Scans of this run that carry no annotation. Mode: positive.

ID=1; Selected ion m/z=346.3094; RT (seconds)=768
Ion m/z | norm. int.
--- | ---
80.9862 | 0.15
105.0796 | 0.11
107.0851 | 0.14
109.1008 | 0.18
112.0791 | 0.33
113.0825 | 0.12
120.0870 | 0.10
123.1206 | 0.10
124.1137 | 0.20
131.0886 | 0.11
135.1135 | 0.11
138.0915 | 0.30
140.1004 | 0.19
151.0051 | 0.12
153.1116 | 0.10
164.1042 | 0.11
167.1274 | 0.11
175.1093 | 0.13
175.1514 | 0.13
177.1617 | 0.12
177.9430 | 0.13
178.9627 | 0.11
179.0823 | 0.10
194.1556 | 0.12
201.1667 | 0.10
206.1878 | 0.11
222.1816 | 0.11
224.1983 | 0.10
234.1824 | 0.11
236.2046 | 0.21
237.2097 | 0.17
250.2148 | 0.14
287.2543 | 0.12
318.3147 | 0.18
322.2491 | 0.10
346.3097 | 1.00

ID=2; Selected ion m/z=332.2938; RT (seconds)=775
Ion m/z | norm. int.
--- | ---
96.0941 | 0.07
98.0609 | 0.09
105.0685 | 0.06
107.0852 | 0.12
109.1018 | 0.17
121.1021 | 0.11
124.0776 | 0.08
125.0824 | 0.07
133.1019 | 0.06
134.1070 | 0.06
135.1185 | 0.16
136.0735 | 0.12
136.1095 | 0.06
137.0817 | 0.07
140.1088 | 0.10
147.1157 | 0.06
149.1285 | 0.11
150.0931 | 0.16
152.1094 | 0.13
154.1230 | 0.15
159.1151 | 0.06
164.1017 | 0.08
166.1264 | 0.12
167.1579 | 0.06
168.1367 | 0.06
175.2012 | 0.06
182.1575 | 0.06
186.8820 | 0.07
211.2358 | 0.06
222.1836 | 0.12
262.2173 | 0.06
272.9173 | 0.07
278.2729 | 0.06
285.3101 | 0.06
297.2407 | 0.06
332.2952 | 1.00

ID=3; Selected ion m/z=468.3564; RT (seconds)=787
Ion m/z | norm. int.
--- | ---
120.0956 | 0.08
123.1183 | 0.08
124.0884 | 0.08
136.9909 | 0.08
138.8373 | 0.09
165.0214 | 0.08
170.9908 | 0.08
173.1968 | 0.08
179.9850 | 0.07
180.0250 | 0.08
186.0406 | 0.07
186.0703 | 0.21
187.0049 | 0.07
187.0631 | 0.12
191.1368 | 0.07
193.1206 | 0.09
199.1277 | 0.08
211.1578 | 0.07
213.0221 | 0.08
217.0479 | 0.07
241.0825 | 0.08
259.0660 | 0.08
260.2190 | 0.07
280.2660 | 0.08
297.1036 | 0.07
303.1436 | 0.08
305.2803 | 0.18
337.1761 | 0.08
338.1806 | 0.07
370.1947 | 0.07
371.2280 | 0.08
376.3508 | 0.07
423.3764 | 0.07
462.5586 | 0.08
466.3486 | 0.07
468.3506 | 1.00

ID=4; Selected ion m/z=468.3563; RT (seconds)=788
Ion m/z | norm. int.
--- | ---
119.0876 | 0.08
126.0225 | 0.07
135.1193 | 0.08
155.0326 | 0.07
157.1086 | 0.07
161.0723 | 0.07
163.1160 | 0.07
168.8895 | 0.08
174.9960 | 0.08
175.0002 | 0.08
186.0649 | 0.24
189.1198 | 0.07
189.1745 | 0.08
201.0230 | 0.10
204.0715 | 0.11
209.0376 | 0.07
211.1090 | 0.08
224.0793 | 0.07
257.1598 | 0.07
266.7108 | 0.08
268.1802 | 0.08
269.0989 | 0.07
273.0950 | 0.08
280.1100 | 0.08
287.1634 | 0.07
297.2513 | 0.07
301.2262 | 0.08
305.2837 | 0.16
308.0958 | 0.07
323.2634 | 0.08
341.2994 | 0.09
356.1872 | 0.07
370.1914 | 0.09
421.2937 | 0.08
423.3013 | 0.07
468.3543 | 1.00

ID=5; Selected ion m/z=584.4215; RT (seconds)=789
Ion m/z | norm. int.
--- | ---
94.0769 | 0.03
107.0860 | 0.05
119.0872 | 0.03
131.0873 | 0.03
135.1182 | 0.03
142.0807 | 0.03
144.0889 | 0.03
145.1029 | 0.04
147.1191 | 0.04
159.1180 | 0.03
165.0931 | 0.03
171.1173 | 0.04
172.1224 | 0.03
173.1337 | 0.05
185.1347 | 0.04
187.1532 | 0.03
197.1322 | 0.04
209.1289 | 0.03
221.1513 | 0.06
222.1508 | 0.03
223.1467 | 0.04
233.1223 | 0.03
249.1631 | 0.03
251.2021 | 0.03
254.1153 | 0.03
265.1940 | 0.03
271.1453 | 0.05
285.1177 | 0.03
286.1307 | 0.09
299.1388 | 1.00
300.1417 | 0.21
301.1537 | 0.10
301.1940 | 0.03
352.2387 | 0.08
504.3583 | 0.05
505.3624 | 0.04

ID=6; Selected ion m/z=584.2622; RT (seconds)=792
Ion m/z | norm. int.
--- | ---
211.0867 | 0.02
227.1179 | 0.06
240.1233 | 0.02
269.1048 | 0.04
271.1074 | 0.02
271.1439 | 0.03
286.1305 | 0.29
287.1329 | 0.06
297.1234 | 0.05
298.1277 | 0.02
299.1390 | 1.00
300.1419 | 0.22
301.1500 | 0.07
352.2393 | 0.02
584.2612 | 0.05

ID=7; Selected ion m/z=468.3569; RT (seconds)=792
Ion m/z | norm. int.
--- | ---
57.0883 | 0.03
81.0399 | 0.02
140.0704 | 0.02
159.0089 | 0.04
160.0758 | 0.11
161.0759 | 0.03
165.0891 | 0.03
171.0036 | 0.02
171.0820 | 0.02
185.0110 | 0.04
185.0498 | 0.02
186.0637 | 0.23
187.0285 | 0.03
187.0688 | 0.08
188.0825 | 0.05
189.0323 | 0.02
191.1421 | 0.02
194.1885 | 0.02
199.1475 | 0.03
201.0173 | 0.03
201.0624 | 0.02
204.0726 | 0.07
211.8924 | 0.03
231.0659 | 0.03
258.1552 | 0.02
264.9089 | 0.03
283.1288 | 0.02
305.2805 | 0.17
306.2800 | 0.06
345.1878 | 0.03
361.2035 | 0.05
368.3769 | 0.02
392.9382 | 0.02
446.1919 | 0.02
466.5338 | 0.03
468.3563 | 1.00

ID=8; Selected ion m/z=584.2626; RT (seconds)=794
Ion m/z | norm. int.
--- | ---
211.0849 | 0.02
213.1001 | 0.02
227.1162 | 0.04
269.1045 | 0.04
271.1078 | 0.03
271.1426 | 0.05
285.1223 | 0.02
286.1299 | 0.27
287.1337 | 0.03
288.1414 | 0.03
297.1226 | 0.06
299.1388 | 1.00
300.1419 | 0.17
301.1502 | 0.05
504.3647 | 0.02
511.2307 | 0.02
584.2607 | 0.06

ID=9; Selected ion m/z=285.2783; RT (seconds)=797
Ion m/z | norm. int.
--- | ---
67.0134 | 0.16
97.0689 | 0.18
103.0538 | 0.17
107.0913 | 0.16
109.0605 | 0.17
115.9663 | 0.26
116.9737 | 0.19
133.9786 | 0.16
135.0412 | 0.52
137.1329 | 0.20
143.0479 | 0.50
150.0977 | 0.16
153.1228 | 0.16
155.0894 | 0.17
171.0437 | 0.23
171.1146 | 0.19
173.0570 | 0.28
173.1297 | 0.22
177.1387 | 0.20
187.1267 | 0.16
188.0497 | 0.16
192.8707 | 0.25
201.0517 | 1.00
201.1609 | 0.26
203.1081 | 0.16
210.8857 | 0.47
215.8907 | 0.33
217.8866 | 0.21
218.1530 | 0.17
220.8689 | 0.18
228.8912 | 0.21
233.8980 | 0.17
235.8994 | 0.21
240.9152 | 0.19
254.1530 | 0.16
269.2269 | 0.18

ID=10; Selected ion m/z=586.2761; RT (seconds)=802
Ion m/z | norm. int.
--- | ---
95.0857 | 0.03
119.0886 | 0.03
133.1105 | 0.03
138.0557 | 0.03
143.0849 | 0.03
145.1003 | 0.03
160.0904 | 0.04
183.1163 | 0.03
185.1306 | 0.03
211.0848 | 0.03
212.1262 | 0.03
217.1514 | 0.03
221.1568 | 0.03
223.1510 | 0.03
227.1168 | 0.04
255.1133 | 0.03
257.1274 | 0.04
271.1075 | 0.06
271.1425 | 0.05
273.1231 | 0.03
273.1602 | 0.04
275.1817 | 0.03
286.1305 | 0.17
286.1864 | 0.03
287.1301 | 0.07
288.1460 | 0.15
289.1491 | 0.04
290.1565 | 0.02
299.1388 | 1.00
300.1443 | 0.18
301.1534 | 0.66
302.1572 | 0.11
303.1629 | 0.03
504.3553 | 0.03
584.2570 | 0.05
586.2812 | 0.03

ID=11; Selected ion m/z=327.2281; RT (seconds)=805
Ion m/z | norm. int.
--- | ---
116.1125 | 0.15
118.9548 | 0.10
119.0871 | 0.18
124.0885 | 0.12
134.0868 | 0.12
139.1163 | 0.11
150.0226 | 0.11
158.0067 | 0.10
158.1591 | 0.10
161.0589 | 0.11
161.1300 | 0.10
163.1424 | 0.13
165.0879 | 0.10
165.1109 | 0.10
173.1524 | 0.10
174.9829 | 0.11
175.1118 | 0.10
177.0029 | 0.11
192.8713 | 0.14
212.8946 | 0.12
215.8851 | 0.13
217.8820 | 0.19
220.8757 | 0.11
232.8564 | 0.16
239.0653 | 0.10
243.8796 | 0.11
243.9335 | 0.14
247.1292 | 0.14
253.1558 | 0.11
256.2677 | 0.19
283.1654 | 0.10
284.2951 | 0.32
285.2987 | 0.12
325.2035 | 0.12
325.3222 | 0.11
327.2274 | 1.00

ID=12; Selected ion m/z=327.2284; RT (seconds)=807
Ion m/z | norm. int.
--- | ---
100.9591 | 0.08
102.0686 | 0.09
115.9626 | 0.14
117.9607 | 0.08
123.1254 | 0.10
131.0542 | 0.08
158.9725 | 0.09
167.1012 | 0.08
178.0090 | 0.09
185.1306 | 0.09
192.8683 | 0.11
197.0908 | 0.08
210.8825 | 0.12
215.8923 | 0.15
216.8980 | 0.08
217.8869 | 0.09
219.8501 | 0.09
220.8664 | 0.17
222.8662 | 0.12
223.8618 | 0.08
228.8940 | 0.09
229.0395 | 0.09
230.8816 | 0.08
238.8760 | 0.12
241.8793 | 0.08
243.8858 | 0.16
244.8763 | 0.12
245.8869 | 0.10
256.2573 | 0.12
261.8921 | 0.14
263.8969 | 0.10
279.9099 | 0.09
284.2941 | 0.16
325.2206 | 0.08
325.2494 | 0.08
327.2265 | 1.00

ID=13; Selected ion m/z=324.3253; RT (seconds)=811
Ion m/z | norm. int.
--- | ---
87.1025 | 0.01
95.0881 | 0.02
98.0959 | 0.01
98.9682 | 0.01
113.0551 | 0.01
116.9774 | 0.01
129.9532 | 0.01
138.0891 | 0.01
142.1241 | 0.02
146.1186 | 0.01
151.1420 | 0.01
153.1303 | 0.02
156.1741 | 0.01
170.1558 | 0.03
184.1694 | 0.02
192.8790 | 0.01
198.1866 | 0.02
215.8863 | 0.03
220.8701 | 0.02
226.1192 | 0.01
226.2209 | 0.01
230.8679 | 0.02
233.8971 | 0.02
235.8891 | 0.01
243.8859 | 0.01
247.2263 | 0.01
251.9181 | 0.02
256.1599 | 0.01
256.2703 | 0.03
262.0085 | 0.01
284.2893 | 0.02
285.3013 | 0.01
304.3427 | 0.02
309.2413 | 0.02
322.3077 | 0.02
324.3260 | 1.00

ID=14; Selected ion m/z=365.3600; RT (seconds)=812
Ion m/z | norm. int.
--- | ---
91.0570 | 0.08
98.0591 | 0.11
102.0026 | 0.09
109.1023 | 0.11
110.0968 | 0.09
121.1010 | 0.08
124.1218 | 0.09
124.9981 | 0.08
128.1263 | 0.09
133.1004 | 0.13
134.1076 | 0.09
135.1154 | 0.08
136.1105 | 0.13
137.1284 | 0.09
138.0540 | 0.09
138.1008 | 0.08
138.1325 | 0.10
141.1187 | 0.08
151.1114 | 0.08
154.1260 | 0.09
168.1366 | 0.08
182.1500 | 0.08
252.2316 | 0.15
253.2364 | 0.10
259.9982 | 0.08
266.2479 | 0.11
279.2524 | 0.08
280.2673 | 0.10
281.2723 | 0.10
291.3318 | 0.10
294.2757 | 0.08
308.2943 | 0.12
324.3319 | 0.11
327.2271 | 0.15
363.3494 | 0.11
365.3594 | 1.00

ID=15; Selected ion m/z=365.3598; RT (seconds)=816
Ion m/z | norm. int.
--- | ---
80.9165 | 0.29
95.0891 | 0.29
105.0686 | 0.25
107.0851 | 0.29
112.0754 | 0.27
112.1229 | 0.24
123.0788 | 0.53
123.1141 | 0.25
150.1344 | 0.25
151.1102 | 0.26
152.0990 | 0.24
163.1552 | 0.24
165.1289 | 0.25
167.0373 | 0.32
167.1093 | 0.27
175.1093 | 0.25
182.1514 | 0.25
183.0032 | 0.25
183.1825 | 0.45
185.8890 | 0.30
188.1152 | 0.28
195.1204 | 0.35
199.8102 | 0.27
200.2016 | 0.27
224.1924 | 0.28
229.2082 | 0.38
238.2121 | 0.28
240.1116 | 0.29
271.1735 | 0.26
280.2677 | 0.26
291.2762 | 0.51
294.2910 | 0.30
308.2971 | 0.32
320.3217 | 0.27
363.3364 | 0.55
365.3615 | 1.00

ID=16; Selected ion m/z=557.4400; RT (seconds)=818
Ion m/z | norm. int.
--- | ---
101.0691 | 0.04
102.9966 | 0.04
121.1020 | 0.04
133.1012 | 0.05
153.1253 | 0.04
165.0858 | 0.04
169.1220 | 0.04
184.8848 | 0.04
187.1485 | 0.04
215.1745 | 0.04
235.0074 | 0.04
256.9908 | 0.04
257.0258 | 0.04
265.2098 | 0.04
273.0226 | 0.04
283.1755 | 0.04
284.8236 | 0.04
288.0094 | 0.04
292.0323 | 0.05
294.9834 | 0.04
319.2764 | 0.04
350.1169 | 0.04
352.2439 | 0.05
363.3277 | 0.04
402.3399 | 0.04
415.5037 | 0.04
423.2255 | 0.04
446.6579 | 0.04
479.3430 | 0.05
484.4833 | 0.04
497.2838 | 0.05
499.5000 | 0.04
509.4245 | 0.04
555.3356 | 0.05
555.3942 | 0.04
557.4360 | 1.00

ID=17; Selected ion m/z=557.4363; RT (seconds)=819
Ion m/z | norm. int.
--- | ---
123.0765 | 0.07
158.2066 | 0.07
158.9603 | 0.08
165.0904 | 0.14
172.9856 | 0.09
176.0495 | 0.08
184.8956 | 0.07
189.0978 | 0.09
195.0425 | 0.08
217.1032 | 0.11
219.9800 | 0.09
238.2455 | 0.09
242.2136 | 0.09
259.9980 | 0.07
260.2994 | 0.08
264.2751 | 0.08
267.2856 | 0.11
271.2256 | 0.07
272.2906 | 0.09
275.2803 | 0.07
280.2529 | 0.09
282.0193 | 0.08
290.2570 | 0.07
302.1997 | 0.08
307.2190 | 0.07
368.3441 | 0.09
385.3350 | 0.08
407.4756 | 0.11
427.1068 | 0.07
463.3758 | 0.07
484.4219 | 0.10
487.7965 | 0.07
491.5309 | 0.07
498.3728 | 0.07
537.5279 | 0.12
557.4366 | 1.00

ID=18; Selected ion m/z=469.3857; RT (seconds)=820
Ion m/z | norm. int.
--- | ---
98.1096 | 0.02
149.0937 | 0.02
149.1301 | 0.02
170.9883 | 0.02
176.9685 | 0.02
187.1458 | 0.02
190.0009 | 0.02
191.0271 | 0.02
193.0019 | 0.02
193.1262 | 0.02
195.0731 | 0.02
196.2130 | 0.02
198.0605 | 0.02
201.0285 | 0.02
204.0809 | 0.02
207.0162 | 0.02
210.9385 | 0.02
226.9088 | 0.03
253.2159 | 0.02
257.1947 | 0.02
262.0501 | 0.02
262.8487 | 0.02
264.2686 | 0.02
287.1700 | 0.02
298.3625 | 0.02
329.0139 | 0.02
349.4031 | 0.02
389.4233 | 0.02
410.3012 | 0.02
414.3982 | 0.02
426.9836 | 0.02
466.5339 | 0.03
467.1919 | 0.03
467.2606 | 0.02
467.3120 | 0.02
469.3849 | 1.00

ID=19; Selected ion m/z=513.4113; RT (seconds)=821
Ion m/z | norm. int.
--- | ---
145.0034 | 0.03
147.0981 | 0.04
175.0846 | 0.03
176.0601 | 0.03
183.1161 | 0.03
184.2152 | 0.03
192.1276 | 0.04
207.0220 | 0.02
215.0900 | 0.04
223.1697 | 0.03
232.1276 | 0.04
243.0465 | 0.03
251.0570 | 0.04
252.9756 | 0.03
256.2775 | 0.03
257.2776 | 0.03
258.9127 | 0.04
268.8250 | 0.03
275.0595 | 0.03
284.2670 | 0.03
296.2373 | 0.03
307.1927 | 0.03
309.0838 | 0.03
344.2281 | 0.03
347.1034 | 0.03
347.1960 | 0.03
369.7133 | 0.03
414.3942 | 0.03
469.3513 | 0.03
471.3775 | 0.03
478.4643 | 0.03
482.8921 | 0.03
510.4030 | 0.03
511.3259 | 0.03
511.3584 | 0.03
513.4108 | 1.00

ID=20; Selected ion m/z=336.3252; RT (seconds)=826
Ion m/z | norm. int.
--- | ---
95.0938 | 0.07
98.0606 | 0.06
105.0727 | 0.04
107.0898 | 0.07
114.0867 | 0.04
114.8480 | 0.06
121.0999 | 0.05
124.0768 | 0.08
135.0900 | 0.05
135.1190 | 0.10
139.0944 | 0.05
140.1052 | 0.05
142.0340 | 0.05
152.0793 | 0.06
154.1247 | 0.07
164.8786 | 0.06
169.1014 | 0.04
172.0975 | 0.07
182.1545 | 0.05
186.0381 | 0.06
186.1303 | 0.05
189.0023 | 0.05
197.1107 | 0.06
198.1850 | 0.05
199.0410 | 0.05
211.2043 | 0.05
218.8642 | 0.05
232.2004 | 0.04
234.1886 | 0.05
246.1617 | 0.05
256.1790 | 0.07
275.2047 | 0.05
281.1389 | 0.05
283.1355 | 0.05
334.3052 | 0.06
336.3247 | 1.00

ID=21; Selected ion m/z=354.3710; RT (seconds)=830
Ion m/z | norm. int.
--- | ---
100.0743 | 0.05
102.0425 | 0.04
102.0938 | 0.07
109.1040 | 0.05
116.1166 | 0.05
127.0732 | 0.07
144.0950 | 0.05
144.1390 | 0.05
147.1147 | 0.04
148.9746 | 0.05
154.9903 | 0.05
158.1515 | 0.04
164.1084 | 0.04
172.1754 | 0.04
177.0847 | 0.04
184.0723 | 0.05
193.1260 | 0.06
214.0037 | 0.04
214.0968 | 0.04
218.1850 | 0.04
224.9337 | 0.06
225.1544 | 0.04
233.1186 | 0.06
273.0518 | 0.04
279.0924 | 0.04
282.2126 | 0.04
284.2939 | 0.38
285.2992 | 0.06
286.2878 | 0.04
298.0910 | 0.04
309.1743 | 0.05
310.2132 | 0.05
312.7179 | 0.06
313.3299 | 0.04
336.8439 | 0.04
354.3697 | 1.00

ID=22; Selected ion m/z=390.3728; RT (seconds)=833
Ion m/z | norm. int.
--- | ---
107.0893 | 0.13
109.1208 | 0.13
111.1191 | 0.14
115.8857 | 0.15
117.0699 | 0.12
135.0808 | 0.17
149.0243 | 0.24
149.0987 | 0.13
154.1173 | 0.16
159.9920 | 0.21
168.0975 | 0.16
168.1362 | 0.14
170.1603 | 0.13
182.0982 | 0.13
182.1465 | 0.14
185.1297 | 0.13
186.1440 | 0.16
231.0690 | 0.13
236.2068 | 0.17
241.1632 | 0.13
253.8365 | 0.14
253.9062 | 0.13
255.0985 | 0.17
255.1874 | 0.16
259.1848 | 0.17
278.8109 | 0.14
292.2585 | 0.14
309.2659 | 0.13
321.3045 | 0.12
332.8871 | 0.13
334.3109 | 0.14
345.2914 | 0.17
348.3257 | 0.20
360.2278 | 0.15
388.3654 | 0.18
390.3694 | 1.00

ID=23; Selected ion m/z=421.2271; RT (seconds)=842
Ion m/z | norm. int.
--- | ---
105.0746 | 0.08
123.1119 | 0.09
126.9634 | 0.09
128.1037 | 0.10
135.1129 | 0.08
143.0613 | 0.09
146.9668 | 0.12
149.0201 | 0.22
161.1301 | 0.10
163.1448 | 0.10
165.0941 | 0.18
167.0318 | 0.11
174.0479 | 0.08
177.1693 | 0.09
184.9819 | 0.09
189.0074 | 0.11
205.1327 | 0.09
219.2168 | 0.09
221.0524 | 0.13
229.1221 | 0.10
231.1410 | 0.08
247.1727 | 0.08
251.0661 | 0.09
259.1618 | 0.09
263.0612 | 0.09
272.1919 | 0.10
273.1832 | 0.10
283.1317 | 0.10
320.2570 | 0.10
321.1393 | 0.10
350.3476 | 0.15
365.1330 | 0.08
376.3536 | 1.00
376.3977 | 0.09
377.3616 | 0.34
378.3616 | 0.09

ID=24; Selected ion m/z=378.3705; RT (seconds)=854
Ion m/z | norm. int.
--- | ---
112.0760 | 0.28
113.0867 | 0.06
123.1205 | 0.07
140.1097 | 0.09
143.0044 | 0.06
146.0223 | 0.07
147.0835 | 0.07
150.0928 | 0.07
154.1219 | 0.06
156.1432 | 0.07
161.1378 | 0.07
167.9916 | 0.07
170.9960 | 0.06
182.1498 | 0.12
183.1241 | 0.07
190.1982 | 0.06
196.1743 | 0.08
201.1214 | 0.06
209.2098 | 0.07
210.1914 | 0.07
232.1093 | 0.06
237.2064 | 0.06
238.2263 | 0.13
244.1077 | 0.07
252.2299 | 0.07
257.1513 | 0.07
260.1422 | 0.07
263.3290 | 0.08
275.1187 | 0.06
316.2927 | 0.06
332.2341 | 0.07
336.1732 | 0.06
339.2013 | 0.07
362.0745 | 0.07
376.3506 | 0.24
378.3719 | 1.00

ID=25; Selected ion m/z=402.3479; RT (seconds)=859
Ion m/z | norm. int.
--- | ---
108.0616 | 0.07
115.0887 | 0.07
120.0586 | 0.07
121.1067 | 0.09
123.9202 | 0.08
126.0647 | 0.08
133.0644 | 0.06
135.0782 | 0.08
136.0520 | 0.21
137.0587 | 0.90
137.0956 | 0.07
138.0689 | 0.39
139.0699 | 0.12
140.0713 | 0.08
145.0846 | 0.08
149.0937 | 0.14
150.0677 | 0.22
157.9441 | 0.06
159.0452 | 0.07
160.0897 | 0.06
163.0749 | 0.25
173.1366 | 0.07
177.0910 | 1.00
178.0903 | 0.13
188.1122 | 0.08
191.1065 | 0.22
192.1092 | 0.10
199.0687 | 0.07
206.1248 | 0.07
229.1599 | 0.07
252.1540 | 0.07
299.2419 | 0.07
311.2014 | 0.07
355.1482 | 0.08
356.3780 | 0.07
402.3500 | 0.48

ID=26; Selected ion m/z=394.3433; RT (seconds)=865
Ion m/z | norm. int.
--- | ---
95.0835 | 0.11
98.9559 | 0.12
99.0469 | 0.15
109.0977 | 0.11
116.9908 | 0.12
122.9705 | 0.12
128.9826 | 0.11
134.0940 | 0.12
135.0966 | 0.12
141.1066 | 0.11
144.9768 | 0.10
149.0643 | 0.14
156.9762 | 0.11
158.9649 | 0.13
165.0876 | 0.12
172.1075 | 0.14
177.0899 | 0.11
182.1433 | 0.12
185.0143 | 0.13
189.0046 | 0.10
189.1033 | 0.11
206.1147 | 0.14
229.0725 | 0.11
238.0702 | 0.14
261.1431 | 0.11
270.1297 | 0.11
283.0948 | 0.12
284.3000 | 0.11
301.2842 | 0.10
319.1161 | 0.11
323.2608 | 0.13
343.4019 | 0.10
351.1548 | 0.11
379.3139 | 0.10
392.3846 | 0.29
394.3445 | 1.00

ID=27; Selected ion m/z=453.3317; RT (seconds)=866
Ion m/z | norm. int.
--- | ---
113.0908 | 0.04
127.9913 | 0.06
170.9933 | 0.05
175.1485 | 0.07
184.8819 | 0.06
187.0365 | 1.00
188.0404 | 0.18
198.9930 | 0.08
205.0217 | 0.04
205.0704 | 0.05
207.0646 | 0.09
217.1323 | 0.07
226.1308 | 0.04
228.0719 | 0.04
228.0929 | 0.06
280.1694 | 0.06
283.1718 | 0.06
287.1195 | 0.05
297.1446 | 0.05
315.1516 | 0.05
319.9690 | 0.05
321.2254 | 0.06
342.3053 | 0.04
345.2057 | 0.05
365.1596 | 0.07
396.2108 | 0.05
398.3542 | 0.07
407.2630 | 0.04
408.3383 | 0.06
409.1983 | 0.04
410.9735 | 0.06
427.0448 | 0.06
427.4310 | 0.05
451.2820 | 0.05
451.4213 | 0.07
453.3332 | 0.21

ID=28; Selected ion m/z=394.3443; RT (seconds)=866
Ion m/z | norm. int.
--- | ---
128.9872 | 0.09
134.0967 | 0.16
142.9995 | 0.08
150.0294 | 0.15
156.9815 | 0.08
164.0779 | 0.08
167.0499 | 0.11
169.0494 | 0.08
172.9901 | 0.10
176.9842 | 0.08
185.0117 | 0.08
190.0775 | 0.10
195.0229 | 0.09
197.9988 | 0.09
201.1438 | 0.11
205.2352 | 0.10
231.1471 | 0.10
231.1894 | 0.08
237.0808 | 0.08
256.2644 | 0.11
266.1921 | 0.10
268.8442 | 0.08
286.2273 | 0.08
287.2067 | 0.09
301.1740 | 0.10
301.2050 | 0.08
325.2637 | 0.08
329.1289 | 0.08
336.3333 | 0.08
349.1761 | 0.09
350.2378 | 0.09
357.2753 | 0.08
365.1330 | 0.08
392.3034 | 0.08
392.3878 | 0.24
394.3435 | 1.00

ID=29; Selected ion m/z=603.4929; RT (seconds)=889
Ion m/z | norm. int.
--- | ---
103.9892 | 0.03
107.0848 | 0.04
120.8962 | 0.03
125.0933 | 0.05
161.1349 | 0.05
250.0653 | 0.03
257.7108 | 0.03
289.7317 | 0.04
315.2924 | 0.02
319.8193 | 0.03
320.8938 | 0.03
321.2382 | 1.00
322.2415 | 0.14
323.2476 | 0.03
323.7451 | 0.04
333.1689 | 0.03
335.8119 | 0.04
343.0924 | 0.03
363.9333 | 0.03
370.3051 | 0.03
403.2366 | 0.03
416.8733 | 0.03
432.4217 | 0.04
434.6981 | 0.03
437.2755 | 0.03
534.5124 | 0.04
541.7379 | 0.03
576.3673 | 0.04
601.3324 | 0.03
601.4299 | 0.04
601.4725 | 0.13
601.5469 | 0.03
603.4930 | 1.00

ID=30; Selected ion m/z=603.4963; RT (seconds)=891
Ion m/z | norm. int.
--- | ---
162.1309 | 0.07
165.0903 | 0.07
247.9328 | 0.08
266.3308 | 0.06
269.2290 | 0.04
289.2248 | 0.07
301.2603 | 0.05
303.2336 | 0.06
303.8465 | 0.05
319.1625 | 0.06
320.8266 | 0.06
321.2401 | 0.82
321.3017 | 0.04
321.3822 | 0.04
321.6995 | 0.04
322.2417 | 0.31
323.1950 | 0.09
323.2236 | 0.06
324.0103 | 0.05
325.2136 | 0.06
335.2080 | 0.10
369.3423 | 0.08
370.1985 | 0.06
398.1798 | 0.05
439.1445 | 0.05
456.9327 | 0.05
474.7449 | 0.05
482.0664 | 0.06
525.2886 | 0.04
540.9894 | 0.05
569.9058 | 0.04
591.6047 | 0.04
601.2992 | 0.08
601.4536 | 0.10
601.4941 | 0.07
603.4932 | 1.00

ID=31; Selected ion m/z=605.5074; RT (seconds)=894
Ion m/z | norm. int.
--- | ---
154.9927 | 0.06
158.9674 | 0.08
165.0877 | 0.16
205.1298 | 0.06
218.9961 | 0.11
271.0420 | 0.07
321.2424 | 0.26
321.3036 | 0.11
323.2553 | 0.67
324.2543 | 0.14
325.2457 | 0.09
326.0959 | 0.09
331.2599 | 0.07
341.1367 | 0.06
365.2849 | 0.07
371.2431 | 0.06
386.9711 | 0.09
413.2250 | 0.08
417.3730 | 0.09
429.3971 | 0.06
449.3668 | 0.05
452.1902 | 0.10
465.3542 | 0.05
487.3087 | 0.09
491.2218 | 0.07
495.5665 | 0.06
571.2111 | 0.08
601.4060 | 0.06
602.2545 | 0.05
602.3228 | 0.07
603.4048 | 0.11
603.4957 | 0.21
603.5587 | 0.09
605.5087 | 1.00

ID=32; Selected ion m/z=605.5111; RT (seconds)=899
Ion m/z | norm. int.
--- | ---
203.0172 | 0.08
236.1298 | 0.10
239.1757 | 0.06
273.1240 | 0.10
287.0820 | 0.15
289.1435 | 0.12
292.2410 | 0.10
321.2466 | 0.10
321.2715 | 0.06
322.0452 | 0.06
323.2574 | 0.38
324.2069 | 0.15
324.2518 | 0.14
324.3178 | 0.11
330.2513 | 0.07
357.2902 | 0.06
377.9911 | 0.10
405.1951 | 0.06
418.1571 | 0.05
423.2493 | 0.07
429.3713 | 0.07
431.3892 | 0.05
432.2318 | 0.06
494.2707 | 0.06
500.9307 | 0.06
515.3539 | 0.05
534.2371 | 0.08
550.5411 | 0.09
581.4085 | 0.08
591.3625 | 0.08
594.5474 | 0.05
600.9673 | 0.06
603.3953 | 0.10
603.4502 | 0.05
603.5113 | 0.12
605.5132 | 1.00

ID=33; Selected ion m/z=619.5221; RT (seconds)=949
Ion m/z | norm. int.
--- | ---
119.0975 | 0.09
147.0879 | 0.08
153.0215 | 0.08
155.0270 | 0.07
181.9553 | 0.09
185.0139 | 0.09
191.0017 | 0.08
209.1229 | 0.06
225.0383 | 0.08
225.1121 | 0.05
226.0483 | 0.08
227.0548 | 0.08
229.0510 | 0.10
247.2033 | 0.05
272.1618 | 0.09
281.0878 | 0.05
282.0350 | 0.08
319.2753 | 0.08
321.2350 | 0.16
322.2300 | 0.06
323.2537 | 0.33
324.2602 | 0.06
325.1662 | 0.06
335.1379 | 0.07
335.1671 | 0.08
337.2117 | 0.08
339.1573 | 0.07
357.1543 | 0.11
361.2758 | 0.06
428.9478 | 0.08
564.3044 | 0.07
603.2098 | 0.06
606.8915 | 0.06
617.4260 | 0.06
617.5072 | 0.09
619.5196 | 1.00

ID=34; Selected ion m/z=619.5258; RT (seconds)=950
Ion m/z | norm. int.
--- | ---
127.1513 | 0.10
131.0061 | 0.08
168.9973 | 0.09
170.9978 | 0.09
185.0085 | 0.07
193.0482 | 0.08
198.9897 | 0.13
204.7794 | 0.06
213.0534 | 0.06
225.0465 | 0.07
253.0744 | 0.08
259.1581 | 0.06
267.0930 | 0.09
291.2337 | 0.13
302.1399 | 0.08
315.1791 | 0.07
320.2563 | 0.07
321.2362 | 0.19
323.2501 | 0.40
324.2456 | 0.07
325.2570 | 0.10
325.2881 | 0.06
335.1561 | 0.11
337.1692 | 0.07
339.1490 | 0.10
398.0915 | 0.06
437.7448 | 0.07
489.1436 | 0.07
530.8920 | 0.10
540.0129 | 0.08
574.7690 | 0.11
603.7469 | 0.08
617.4891 | 0.06
617.5889 | 0.08
619.5249 | 1.00

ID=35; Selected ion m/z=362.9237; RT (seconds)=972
Ion m/z | norm. int.
--- | ---
90.9780 | 0.07
108.0824 | 0.08
109.0951 | 0.08
118.0886 | 0.06
121.0751 | 0.06
130.8285 | 0.06
131.0810 | 0.07
147.1142 | 0.08
158.9640 | 1.00
159.9432 | 0.08
159.9683 | 0.06
160.9705 | 0.12
167.9985 | 0.07
182.8892 | 0.06
184.1198 | 0.07
226.9500 | 0.51
227.9629 | 0.07
230.0052 | 0.08
232.1233 | 0.08
241.1864 | 0.08
249.1758 | 0.07
251.0399 | 0.08
254.1137 | 0.07
264.1606 | 0.06
274.1456 | 0.06
281.1706 | 0.06
293.2194 | 0.06
295.1628 | 0.05
297.0611 | 0.05
302.2569 | 0.07
303.1491 | 0.09
317.2039 | 0.07
334.2246 | 0.05
344.2816 | 0.05
360.3350 | 0.08
361.1391 | 0.05

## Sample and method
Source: Homo sapiens
Mass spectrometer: maXis
Study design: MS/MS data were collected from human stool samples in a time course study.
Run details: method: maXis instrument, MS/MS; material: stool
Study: Human Stool Study from Human Stool
